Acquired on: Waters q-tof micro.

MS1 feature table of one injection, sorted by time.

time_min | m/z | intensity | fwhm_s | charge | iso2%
3.42 | 818.503 | 2.1e3 | 4 | 1 | -
3.42 | 479.369 | 2.0e3 | 3 | - | -
3.43 | 776.576 | 9.0e3 | 5 | 1 | -
3.43 | 902.566 | 4.2e3 | 3 | 1 | 20
3.43 | 339.288 | 2.1e3 | 4 | - | -
3.43 | 918.540 | 2.0e3 | 1 | 1 | -
3.43 | 803.539 | 1.5e3 | 3 | - | -
3.43 | 662.511 | 2.9e3 | 3 | 1 | -
3.43 | 675.542 | 1.8e3 | 2 | - | -
3.43 | 736.576 | 1.9e3 | 2 | 1 | -
3.43 | 701.577 | 1.6e3 | 3 | - | -
3.44 | 843.513 | 3.9e3 | 3 | 1 | -
3.44 | 700.517 | 1.7e3 | 1 | - | -
3.44 | 798.565 | 2.1e3 | 4 | 1 | -
3.44 | 742.542 | 1.5e3 | 1 | - | -
3.44 | 1153.722 | 9.1e3 | 3 | 1 | 25
3.44 | 802.534 | 3.7e3 | 5 | - | -
3.44 | 862.613 | 2.7e3 | 2 | 1 | -
3.44 | 700.566 | 2.6e3 | 3 | - | -
3.44 | 766.490 | 2.4e3 | 2 | - | -
3.44 | 274.093 | 2.4e3 | 4 | - | -
3.44 | 688.527 | 2.0e3 | 4 | 1 | 45
3.44 | 521.358 | 1.6e3 | 3 | - | -
3.45 | 842.509 | 7.2e3 | 4 | - | -
3.45 | 750.504 | 5.6e3 | 3 | 1 | 23
3.45 | 649.517 | 3.8e3 | 4 | - | -
3.45 | 766.476 | 2.5e3 | 3 | 1 | -
3.45 | 798.551 | 1.7e3 | 2 | - | -
3.45 | 505.382 | 1.4e3 | 2 | - | -
3.45 | 708.555 | 3.7e3 | 3 | - | -
3.45 | 926.574 | 1.6e3 | 3 | 1 | -
3.45 | 1175.708 | 1.5e3 | 2 | - | -
3.45 | 520.506 | 1.5e3 | 3 | - | -
3.45 | 852.553 | 1.4e3 | 2 | - | -
3.45 | 762.594 | 2.1e3 | 3 | - | -
3.45 | 722.564 | 2.0e3 | 3 | - | -
3.46 | 650.524 | 1.8e3 | 3 | - | -
3.48 | 766.538 | 2.8e3 | 3 | - | -
3.49 | 762.566 | 2.1e3 | 3 | - | -
3.49 | 734.566 | 1.4e3 | 4 | - | -
3.49 | 732.546 | 1.4e3 | 4 | - | -
3.51 | 856.577 | 1.5e3 | 2 | - | -
3.51 | 750.564 | 8.6e3 | 3 | 1 | 12
3.51 | 772.549 | 1.8e3 | 2 | 1 | -
3.51 | 843.513 | 1.4e3 | 4 | - | -
3.52 | 762.551 | 1.4e3 | 3 | - | -
3.52 | 792.550 | 4.2e3 | 7 | 1 | -
3.52 | 738.543 | 1.9e3 | 2 | 1 | -
3.52 | 690.506 | 1.5e3 | 3 | - | -
3.52 | 784.578 | 1.4e3 | 3 | 1 | -
3.52 | 764.569 | 1.4e3 | 2 | - | -
3.53 | 765.515 | 5.0e3 | 2 | 1 | 17
3.53 | 818.503 | 1.8e3 | 3 | 1 | -
3.54 | 812.524 | 9.8e3 | 3 | 1 | 26
3.54 | 764.552 | 2.7e3 | 1 | - | -
3.54 | 716.465 | 9.7e3 | 3 | 1 | 20
3.54 | 768.478 | 4.1e3 | 3 | 1 | 19
3.54 | 793.496 | 1.4e3 | 3 | 1 | -
3.54 | 757.549 | 1.8e3 | 2 | - | -
3.54 | 736.562 | 1.8e3 | 3 | 1 | -
3.54 | 736.490 | 1.4e3 | 3 | 1 | -
3.55 | 869.530 | 3.7e3 | 3 | - | -
3.55 | 834.512 | 1.5e3 | 2 | - | -
3.56 | 920.539 | 2.2e3 | 3 | - | -
3.56 | 717.531 | 1.9e3 | 2 | - | -
3.56 | 868.525 | 5.8e3 | 4 | - | -
3.56 | 814.521 | 1.4e3 | 1 | - | -
3.57 | 738.508 | 1.4e3 | 3 | - | -
3.57 | 763.526 | 3.8e3 | 2 | - | -
3.57 | 838.539 | 3.1e3 | 2 | 1 | -
3.57 | 920.531 | 1.5e3 | 1 | 1 | -
3.57 | 870.528 | 1.6e3 | 2 | - | -
3.58 | 742.538 | 8.9e3 | 4 | 1 | -
3.58 | 742.478 | 8.2e3 | 4 | 1 | 24
3.58 | 776.523 | 7.6e3 | 5 | 1 | -
3.58 | 854.559 | 2.8e3 | 2 | - | -
3.58 | 792.491 | 2.3e3 | 5 | - | -
3.58 | 766.532 | 1.4e3 | 2 | - | -
3.59 | 881.515 | 4.3e3 | 3 | 1 | -
3.59 | 809.513 | 2.0e3 | 3 | - | -
3.59 | 876.561 | 1.1e4 | 3 | 1 | -
3.59 | 791.531 | 2.8e3 | 4 | - | -
3.59 | 764.553 | 1.4e3 | 1 | - | -
3.59 | 683.549 | 1.3e3 | 2 | 1 | -
3.59 | 757.548 | 2.5e3 | 2 | - | -
3.60 | 650.512 | 7.2e3 | 2 | - | -
3.60 | 928.609 | 2.0e3 | 2 | - | -
3.60 | 793.546 | 1.8e3 | 3 | - | -
3.60 | 778.555 | 1.6e3 | 2 | - | -
3.60 | 777.534 | 2.3e3 | 1 | - | -
3.60 | 929.600 | 1.7e3 | 3 | - | -
3.60 | 714.545 | 1.4e3 | 2 | - | -
3.60 | 928.569 | 1.3e3 | 2 | - | -
3.61 | 651.531 | 1.1e4 | 4 | 1 | 13
3.61 | 628.528 | 3.7e3 | 4 | - | -
3.61 | 769.557 | 2.2e3 | 3 | 1 | -
3.61 | 906.596 | 2.1e3 | 3 | - | -
3.61 | 660.500 | 1.5e3 | 3 | - | -
3.61 | 878.567 | 7.0e3 | 3 | 1 | -
3.61 | 854.570 | 1.5e3 | 2 | - | -
3.61 | 857.505 | 1.5e3 | 3 | - | -
3.62 | 894.540 | 2.2e3 | 7 | 1 | -
3.62 | 581.306 | 1.8e3 | 2 | 1 | -
3.62 | 929.513 | 1.6e3 | 3 | - | -
3.62 | 835.533 | 9.3e3 | 4 | 1 | -
3.62 | 911.564 | 4.2e3 | 4 | 1 | -
3.62 | 339.289 | 2.9e3 | 4 | 1 | -
3.62 | 923.503 | 2.3e3 | 3 | 1 | -
3.62 | 928.591 | 2.9e3 | 5 | 1 | -
3.62 | 912.567 | 2.6e3 | 3 | - | -
3.62 | 777.520 | 1.9e3 | 2 | - | -
3.63 | 930.603 | 2.3e3 | 4 | - | -
3.63 | 880.585 | 7.3e3 | 3 | 1 | -
3.63 | 577.508 | 2.7e3 | 5 | - | -
3.63 | 784.571 | 2.1e3 | 3 | - | -
3.63 | 837.541 | 1.5e3 | 5 | - | -
3.63 | 840.587 | 1.4e3 | 4 | - | -
3.63 | 818.511 | 6.2e3 | 5 | 1 | -
3.63 | 764.556 | 2.8e3 | 2 | - | -
3.63 | 763.556 | 1.9e3 | 2 | - | -
3.65 | 1155.740 | 3.1e3 | 2 | - | -
3.65 | 821.514 | 2.9e3 | 2 | - | -
3.65 | 385.348 | 2.7e3 | 2 | 1 | -
3.65 | 523.471 | 1.7e3 | 3 | 1 | -
3.65 | 676.519 | 1.4e3 | 2 | - | -
3.66 | 750.504 | 2.1e3 | 6 | - | -
3.66 | 734.561 | 5.1e3 | 8 | 1 | -
3.66 | 1155.726 | 1.7e3 | 1 | - | -
3.66 | 786.604 | 1.6e3 | 2 | - | -
3.66 | 758.570 | 1.4e3 | 4 | - | -
3.66 | 794.481 | 1.5e3 | 2 | - | -
3.66 | 778.539 | 1.3e3 | 4 | - | -
3.67 | 686.511 | 2.5e3 | 3 | 1 | -
3.67 | 762.515 | 4.8e3 | 3 | - | -
3.68 | 762.502 | 3.3e3 | 3 | - | -
3.68 | 757.553 | 2.9e3 | 1 | - | -
3.68 | 820.602 | 1.8e3 | 1 | - | -
3.68 | 743.482 | 3.9e3 | 4 | - | -
3.69 | 912.558 | 1.5e3 | 2 | - | -
3.69 | 896.531 | 1.4e3 | 1 | - | -
3.69 | 762.587 | 1.4e3 | 2 | - | -
3.69 | 836.547 | 2.0e3 | 2 | - | -
3.69 | 859.591 | 1.6e3 | 3 | - | -
3.69 | 788.599 | 1.8e3 | 1 | - | -
3.70 | 744.485 | 1.7e3 | 3 | - | -
3.70 | 652.529 | 1.7e3 | 3 | - | -
3.70 | 600.505 | 1.7e3 | 3 | - | -
3.70 | 795.490 | 1.6e3 | 3 | - | -
3.71 | 549.488 | 7.3e3 | 4 | 1 | 9
3.71 | 928.585 | 1.6e3 | 3 | - | -
3.71 | 790.534 | 3.3e3 | 4 | - | -
3.71 | 903.571 | 2.2e3 | 2 | 1 | -
3.71 | 764.565 | 2.2e3 | 1 | - | -
3.72 | 748.527 | 1.4e3 | 2 | - | -
3.72 | 871.533 | 1.6e3 | 3 | - | -
3.72 | 794.563 | 3.0e3 | 4 | - | -
3.72 | 790.565 | 2.9e3 | 1 | - | -
3.72 | 771.510 | 1.6e3 | 4 | - | -
3.72 | 864.624 | 1.5e3 | 9 | - | -
3.73 | 716.524 | 7.8e3 | 3 | 1 | -
3.73 | 789.530 | 6.5e3 | 4 | - | -
3.73 | 814.536 | 3.4e3 | 3 | - | -
3.73 | 708.552 | 3.2e3 | 4 | 1 | -
3.73 | 861.549 | 6.6e3 | 4 | 1 | 22
3.73 | 896.540 | 3.4e3 | 5 | 1 | -
3.73 | 743.541 | 3.3e3 | 6 | - | -
3.73 | 712.489 | 2.3e3 | 3 | - | -
3.73 | 694.538 | 2.1e3 | 1 | - | -
3.73 | 883.527 | 2.0e3 | 4 | 1 | -
3.73 | 769.578 | 1.6e3 | 2 | - | -
3.73 | 738.529 | 2.7e3 | 2 | - | -
3.73 | 928.613 | 1.7e3 | 1 | - | -
3.73 | 672.545 | 1.4e3 | 2 | 1 | -
3.73 | 765.582 | 1.4e3 | 2 | - | -
3.74 | 844.527 | 9.7e3 | 8 | 1 | -
3.74 | 672.537 | 1.4e3 | 1 | 1 | -
3.74 | 747.517 | 1.9e3 | 4 | - | -
3.74 | 654.530 | 1.7e3 | 3 | - | -
3.74 | 816.536 | 1.4e3 | 2 | - | -
3.74 | 912.566 | 2.3e3 | 4 | - | -
3.74 | 750.561 | 2.2e3 | 2 | 1 | -
3.74 | 928.585 | 1.8e3 | 2 | - | -
3.75 | 742.538 | 7.2e3 | 10 | - | -
3.75 | 836.528 | 2.5e3 | 3 | - | -
3.75 | 840.553 | 3.2e3 | 2 | 1 | -
3.75 | 662.472 | 2.3e3 | 3 | 1 | -
3.76 | 814.541 | 8.5e3 | 3 | 1 | -
3.76 | 846.527 | 6.1e3 | 8 | - | -
3.76 | 735.565 | 1.4e3 | 2 | - | -
3.76 | 770.530 | 1.3e3 | 2 | - | -
3.76 | 764.553 | 1.1e4 | 2 | 1 | -
3.76 | 854.568 | 5.6e3 | 4 | 1 | -
3.76 | 740.551 | 4.1e3 | 2 | - | -
3.76 | 715.512 | 2.0e3 | 3 | - | -
3.76 | 816.563 | 1.6e3 | 2 | - | -
3.76 | 692.523 | 1.1e4 | 4 | 1 | 13
3.77 | 739.514 | 7.3e3 | 3 | - | -
3.77 | 811.602 | 1.5e3 | 5 | - | -
3.77 | 764.534 | 9.4e3 | 3 | 1 | 31
3.77 | 699.543 | 6.3e3 | 3 | 1 | -
3.77 | 613.521 | 1.6e3 | 4 | - | -
3.77 | 903.574 | 1.5e3 | 3 | - | -
3.77 | 735.574 | 1.4e3 | 2 | - | -
3.77 | 724.542 | 3.7e3 | 3 | - | -
3.77 | 847.527 | 2.5e3 | 7 | - | -
3.77 | 907.532 | 1.6e3 | 3 | - | -
3.78 | 790.572 | 9.8e3 | 4 | 1 | 25
3.78 | 871.536 | 2.5e3 | 5 | - | -
3.78 | 715.537 | 2.4e3 | 1 | - | -
3.78 | 760.502 | 1.7e3 | 3 | - | -
3.78 | 740.524 | 4.6e3 | 2 | - | -
3.78 | 720.557 | 1.5e3 | 2 | - | -
3.79 | 688.494 | 7.3e3 | 2 | 1 | -
3.79 | 818.507 | 6.3e3 | 3 | - | -
3.79 | 789.531 | 2.9e3 | 4 | - | -
3.79 | 886.559 | 2.2e3 | 1 | - | -
3.79 | 767.557 | 1.3e3 | 2 | - | -
3.79 | 870.533 | 3.9e3 | 5 | - | -
3.79 | 810.517 | 1.6e3 | 6 | - | -
3.79 | 698.559 | 1.5e3 | 2 | - | -
3.79 | 805.548 | 1.4e3 | 1 | - | -
3.79 | 721.543 | 1.3e3 | 2 | - | -
3.79 | 838.604 | 1.7e3 | 2 | 1 | -
3.80 | 819.511 | 4.1e3 | 3 | - | -
3.80 | 765.566 | 1.6e3 | 3 | - | -
3.80 | 770.494 | 1.5e3 | 4 | 1 | -
3.82 | 814.597 | 3.0e3 | 6 | - | -
3.82 | 795.577 | 2.3e3 | 5 | - | -
3.82 | 805.573 | 1.6e3 | 2 | - | -
3.82 | 897.540 | 1.4e3 | 4 | - | -
3.83 | 662.510 | 3.3e3 | 1 | 1 | 24
3.83 | 844.595 | 2.1e3 | 3 | - | -
3.83 | 788.586 | 1.6e3 | 1 | 1 | -
3.83 | 814.540 | 4.4e3 | 4 | - | -
3.83 | 742.478 | 1.7e3 | 2 | - | -
3.83 | 755.553 | 1.6e3 | 2 | - | -
3.83 | 726.507 | 3.7e3 | 3 | - | -
3.83 | 819.562 | 2.1e3 | 2 | - | -
3.84 | 776.560 | 3.5e3 | 4 | 1 | -
3.84 | 836.535 | 2.0e3 | 4 | - | -
3.84 | 788.541 | 1.7e3 | 1 | 1 | -
3.84 | 815.531 | 1.5e3 | 1 | - | -
3.84 | 797.529 | 1.4e3 | 5 | - | -
3.85 | 740.551 | 3.2e3 | 3 | 1 | -
3.85 | 734.556 | 2.0e3 | 3 | - | -
3.85 | 725.555 | 1.4e3 | 5 | - | -
3.85 | 904.590 | 6.9e3 | 5 | - | -
3.85 | 878.571 | 3.4e3 | 5 | - | -
3.85 | 862.544 | 2.2e3 | 1 | 1 | -
3.85 | 750.505 | 1.6e3 | 3 | - | -
3.85 | 764.569 | 2.0e3 | 2 | - | -
3.86 | 746.513 | 4.5e3 | 4 | 1 | 18
3.86 | 775.546 | 2.2e3 | 4 | - | -
3.86 | 736.586 | 9.9e3 | 3 | 1 | -
3.86 | 688.517 | 4.8e3 | 3 | - | -
3.86 | 727.516 | 7.5e3 | 3 | 1 | 20
3.86 | 905.593 | 4.8e3 | 4 | 1 | -
3.86 | 788.527 | 2.7e3 | 4 | - | -
3.86 | 791.537 | 2.0e3 | 1 | - | -
3.86 | 862.568 | 1.6e3 | 1 | - | -
3.86 | 786.584 | 1.5e3 | 2 | - | -
3.87 | 721.584 | 6.4e3 | 2 | 1 | -
3.87 | 339.290 | 6.2e3 | 4 | 1 | -
3.87 | 796.520 | 3.0e3 | 4 | 1 | -
3.87 | 845.593 | 1.7e3 | 3 | - | -
3.87 | 887.566 | 1.1e4 | 4 | 1 | 22
3.87 | 909.547 | 2.8e3 | 3 | 1 | -
3.87 | 822.528 | 2.7e3 | 4 | - | -
3.87 | 625.510 | 1.3e3 | 1 | - | -
3.87 | 715.510 | 6.0e3 | 6 | - | -
3.87 | 829.683 | 2.4e3 | 2 | 1 | -
3.87 | 730.459 | 1.4e3 | 3 | - | -
3.88 | 846.527 | 4.4e3 | 1 | - | -
3.88 | 742.546 | 2.5e3 | 3 | - | -
3.88 | 760.571 | 2.4e3 | 2 | - | -
3.88 | 845.565 | 1.8e3 | 1 | - | -
3.88 | 922.555 | 1.4e3 | 4 | - | -
3.88 | 688.553 | 1.3e3 | 2 | - | -
3.88 | 895.526 | 1.3e3 | 3 | - | -
3.88 | 639.535 | 6.3e3 | 6 | 1 | 11
3.88 | 844.585 | 3.4e3 | 3 | - | -
3.88 | 786.575 | 3.0e3 | 2 | - | -
3.88 | 1192.804 | 2.4e3 | 2 | 1 | -
3.88 | 823.539 | 1.5e3 | 3 | - | -
3.88 | 613.520 | 1.1e4 | 2 | - | -
3.88 | 873.549 | 6.3e3 | 3 | 1 | -
3.88 | 835.598 | 3.5e3 | 3 | - | -
3.89 | 776.529 | 6.0e3 | 3 | - | -
3.89 | 880.578 | 2.9e3 | 4 | 1 | -
3.89 | 689.487 | 1.9e3 | 4 | - | -
3.89 | 889.560 | 1.5e3 | 3 | - | -
3.89 | 899.566 | 2.8e3 | 3 | 1 | -
3.89 | 890.570 | 2.3e3 | 2 | 1 | -
3.89 | 916.586 | 1.5e3 | 5 | - | -
3.90 | 688.495 | 6.7e3 | 2 | - | -
3.90 | 816.589 | 5.1e3 | 4 | 1 | -
3.90 | 614.521 | 4.4e3 | 3 | - | -
3.90 | 716.511 | 1.6e3 | 2 | - | -
3.90 | 812.526 | 1.4e3 | 4 | - | -
3.90 | 688.503 | 6.8e3 | 3 | - | -
3.90 | 840.620 | 2.2e3 | 5 | - | -
3.90 | 637.553 | 2.0e3 | 2 | - | -
3.90 | 846.510 | 1.6e3 | 1 | - | -
3.90 | 849.546 | 1.4e3 | 3 | - | -
3.90 | 756.482 | 3.4e3 | 3 | - | -
3.90 | 743.552 | 1.4e3 | 3 | - | -
3.90 | 786.599 | 1.3e3 | 2 | - | -
3.90 | 722.573 | 1.3e3 | 1 | - | -
3.91 | 872.548 | 6.9e3 | 5 | - | -
3.91 | 822.536 | 2.7e3 | 2 | - | -
3.91 | 836.532 | 1.8e3 | 3 | - | -
3.91 | 791.543 | 7.2e3 | 3 | 1 | -
3.91 | 702.549 | 1.8e3 | 6 | - | -
3.91 | 767.565 | 1.3e3 | 1 | - | -
3.91 | 585.525 | 2.6e3 | 4 | 1 | -
3.91 | 757.486 | 2.0e3 | 3 | - | -
3.91 | 818.560 | 1.7e3 | 3 | - | -
3.92 | 611.541 | 7.7e3 | 4 | - | -
3.92 | 808.500 | 2.3e3 | 3 | - | -
3.92 | 882.596 | 2.2e3 | 2 | - | -
3.92 | 686.510 | 1.0e4 | 2 | 1 | -
3.92 | 871.568 | 6.3e3 | 3 | - | -
3.92 | 589.520 | 4.5e3 | 9 | 1 | -
3.92 | 702.482 | 3.4e3 | 3 | 1 | -
3.92 | 704.510 | 2.5e3 | 2 | - | -
3.92 | 809.515 | 1.5e3 | 3 | - | -
3.92 | 743.537 | 1.3e3 | 3 | - | -
3.93 | 715.573 | 9.9e3 | 3 | 1 | -
3.93 | 612.543 | 4.3e3 | 4 | - | -
3.93 | 786.507 | 3.1e3 | 4 | - | -
3.93 | 365.307 | 1.9e3 | 3 | 1 | -
3.93 | 575.515 | 1.6e3 | 2 | - | -
3.93 | 737.552 | 1.4e3 | 2 | - | -
3.93 | 666.633 | 1.4e3 | 2 | 1 | -
3.93 | 873.548 | 2.7e3 | 2 | - | -
3.93 | 841.550 | 2.0e3 | 2 | - | -
3.93 | 840.607 | 1.8e3 | 2 | - | -
3.93 | 708.553 | 1.5e3 | 2 | - | -
3.93 | 816.558 | 9.3e3 | 4 | 1 | -
3.93 | 613.516 | 2.7e3 | 2 | - | -
3.93 | 782.498 | 2.3e3 | 2 | - | -
3.93 | 792.563 | 2.2e3 | 1 | - | -
3.93 | 365.303 | 1.6e3 | 2 | 1 | -
3.93 | 835.523 | 1.5e3 | 5 | - | -
3.93 | 843.571 | 1.4e3 | 3 | - | -
3.94 | 767.538 | 7.8e3 | 2 | - | -
3.94 | 760.503 | 3.7e3 | 2 | 1 | -
3.94 | 754.533 | 1.9e3 | 2 | - | -
3.94 | 747.511 | 1.6e3 | 3 | - | -
3.94 | 810.519 | 1.5e3 | 4 | - | -
3.94 | 748.534 | 1.4e3 | 3 | 1 | -
3.94 | 597.488 | 1.4e3 | 4 | - | -
3.95 | 776.563 | 5.1e3 | 3 | 1 | -
3.95 | 834.521 | 3.1e3 | 3 | - | -
3.95 | 662.510 | 1.7e3 | 3 | - | -
3.95 | 873.586 | 1.4e3 | 2 | - | -
3.95 | 1199.777 | 1.0e4 | 2 | - | -
3.95 | 797.588 | 2.4e3 | 2 | - | -
3.95 | 899.558 | 1.9e3 | 2 | - | -
3.95 | 802.534 | 1.7e3 | 2 | - | -
3.95 | 836.538 | 2.9e3 | 6 | 1 | -
3.95 | 762.524 | 2.6e3 | 3 | - | -
3.95 | 713.529 | 1.9e3 | 4 | - | -
3.95 | 590.529 | 1.7e3 | 3 | - | -
3.96 | 786.514 | 3.7e3 | 4 | 1 | 50
3.96 | 762.539 | 3.5e3 | 2 | - | -
3.96 | 725.557 | 1.0e4 | 3 | 1 | -
3.96 | 734.569 | 7.6e3 | 3 | 1 | -
3.96 | 871.560 | 3.5e3 | 2 | - | -
3.96 | 728.513 | 2.8e3 | 3 | 1 | -
3.96 | 861.549 | 2.2e3 | 3 | - | -
3.96 | 782.492 | 2.2e3 | 10 | 1 | -
3.96 | 625.521 | 1.7e3 | 2 | - | -
3.96 | 563.504 | 5.5e3 | 3 | 1 | -
3.96 | 602.527 | 2.8e3 | 4 | - | -
3.96 | 786.535 | 2.7e3 | 2 | - | -
3.96 | 864.624 | 2.4e3 | 2 | - | -
3.96 | 821.528 | 1.9e3 | 2 | - | -
3.96 | 743.538 | 1.5e3 | 1 | - | -
3.96 | 722.562 | 1.5e3 | 3 | - | -
3.96 | 849.551 | 1.4e3 | 1 | 1 | -
3.97 | 712.529 | 3.8e3 | 4 | - | -
3.97 | 760.512 | 3.0e3 | 3 | 1 | -
3.97 | 688.526 | 2.7e3 | 4 | - | -
3.97 | 789.559 | 1.9e3 | 2 | - | -
3.97 | 795.507 | 1.9e3 | 5 | - | -
3.97 | 802.570 | 1.9e3 | 3 | - | -
3.97 | 728.558 | 1.8e3 | 2 | 1 | -
3.97 | 776.553 | 5.5e3 | 3 | - | -
3.97 | 829.682 | 4.5e3 | 3 | 1 | 23
3.97 | 636.495 | 3.4e3 | 3 | 1 | -
3.98 | 772.529 | 8.3e3 | 4 | 1 | -
3.98 | 815.533 | 2.4e3 | 4 | - | -
3.99 | 928.593 | 8.9e3 | 2 | 1 | -
3.99 | 776.519 | 2.2e3 | 3 | - | -
3.99 | 736.521 | 1.7e3 | 3 | - | -
3.99 | 817.603 | 1.3e3 | 4 | - | -
4.00 | 760.580 | 8.8e3 | 3 | 1 | -
4.00 | 814.543 | 7.9e3 | 4 | - | -
4.00 | 788.563 | 3.6e3 | 4 | - | -
